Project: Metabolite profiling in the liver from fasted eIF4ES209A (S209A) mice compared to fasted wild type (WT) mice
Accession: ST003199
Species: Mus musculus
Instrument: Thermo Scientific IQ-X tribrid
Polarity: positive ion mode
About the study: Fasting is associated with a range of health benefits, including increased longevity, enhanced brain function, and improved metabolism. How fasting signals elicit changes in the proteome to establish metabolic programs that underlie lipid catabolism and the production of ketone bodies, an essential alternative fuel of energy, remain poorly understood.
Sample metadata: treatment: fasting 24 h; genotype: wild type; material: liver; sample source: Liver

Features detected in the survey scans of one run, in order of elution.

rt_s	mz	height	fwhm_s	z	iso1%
380	304.139	2.6e5	9	-	-
380	123.044	1.6e5	8	-	-
380	147.044	1.4e5	8	-	-
380	249.108	1.3e5	8	-	-
380	119.049	1.0e5	8	-	-
380	331.162	9.7e4	8	-	-
380	298.096	9.4e4	9	-	-
380	274.111	9.3e4	9	-	-
380	72.790	8.5e4	8	-	-
380	343.161	7.5e4	8	-	-
380	348.071	7.4e4	9	-	-
380	72.791	7.3e4	8	-	-
380	288.865	7.1e4	6	-	-
380	291.463	6.8e4	9	-	-
380	345.116	6.2e4	6	-	-
380	313.176	5.7e4	73	-	-
380	271.167	5.3e4	17	-	-
380	231.086	5.2e4	8	-	-
380	383.218	5.0e4	16	-	-
380	158.096	4.4e4	73	-	-
380	997.252	4.3e4	8	-	-
380	124.059	3.9e4	73	-	-
380	106.086	3.7e4	12	-	-
380	200.184	3.7e4	68	-	-
380	166.117	3.6e4	73	-	-
380	212.118	3.3e4	17	-	-
380	145.134	3.3e4	70	-	-
380	217.119	3.3e4	8	-	-
380	145.985	3.2e4	28	-	-
380	269.107	3.0e4	16	-	-
380	174.149	3.0e4	12	-	-
380	123.040	2.9e4	14	-	-
380	760.580	2.9e4	11	-	-
380	82.053	2.7e4	14	-	-
380	173.092	2.6e4	11	-	-
380	112.076	2.6e4	16	-	-
382	257.113	4.2e5	8	-	-
382	354.128	3.6e5	9	-	-
382	376.197	3.3e5	6	1	13
382	453.220	2.1e5	6	-	-
